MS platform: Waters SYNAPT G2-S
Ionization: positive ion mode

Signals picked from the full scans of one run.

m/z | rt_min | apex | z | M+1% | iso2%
176.1285 | 21.24 | 1.3e3 | - | - | -
547.3569 | 21.24 | 5.8e2 | - | - | -
250.1913 | 21.24 | 4.8e2 | - | - | -
166.1338 | 21.24 | 3.6e2 | - | - | -
665.4180 | 21.30 | 8.9e2 | 1 | 43 | -
564.3575 | 21.30 | 7.3e2 | - | - | -
814.6347 | 21.30 | 7.1e2 | - | - | -
685.4455 | 21.30 | 6.6e2 | - | - | -
405.2235 | 21.30 | 6.5e2 | - | - | -
432.2795 | 21.30 | 6.1e2 | - | - | -
774.5927 | 21.30 | 5.3e2 | - | - | -
345.1673 | 21.30 | 4.6e2 | - | - | -
429.2940 | 21.30 | 4.2e2 | - | - | -
359.2392 | 21.30 | 3.9e2 | - | - | -
488.3467 | 21.30 | 3.8e2 | - | - | -
549.4860 | 21.30 | 3.8e2 | - | - | -
230.1514 | 21.38 | 8.1e2 | - | - | -
371.2229 | 21.38 | 7.6e2 | - | - | -
788.6003 | 21.38 | 7.2e2 | - | - | -
211.1808 | 21.38 | 5.7e2 | - | - | -
234.1840 | 21.38 | 5.2e2 | - | - | -
570.5943 | 21.38 | 5.2e2 | - | - | -
260.7605 | 21.38 | 5.1e2 | - | - | -
472.5757 | 21.38 | 4.8e2 | - | - | -
373.2201 | 21.38 | 4.3e2 | - | - | -
388.2525 | 21.38 | 3.7e2 | - | - | -
641.5859 | 21.38 | 3.4e2 | - | - | -
701.3975 | 21.44 | 1.0e3 | - | - | -
813.6180 | 21.44 | 7.7e2 | - | - | -
780.1344 | 21.44 | 7.0e2 | - | - | -
410.1866 | 21.44 | 6.5e2 | - | - | -
835.5853 | 21.44 | 6.5e2 | - | - | -
732.1394 | 21.44 | 5.0e2 | - | - | -
523.3074 | 21.44 | 4.2e2 | - | - | -
664.4650 | 21.52 | 8.7e2 | - | - | -
827.6490 | 21.52 | 7.4e2 | - | - | -
750.5687 | 21.52 | 7.1e2 | - | - | -
773.5722 | 21.52 | 5.7e2 | - | - | -
281.0998 | 21.52 | 4.7e2 | - | - | -
389.2506 | 21.52 | 4.6e2 | - | - | -
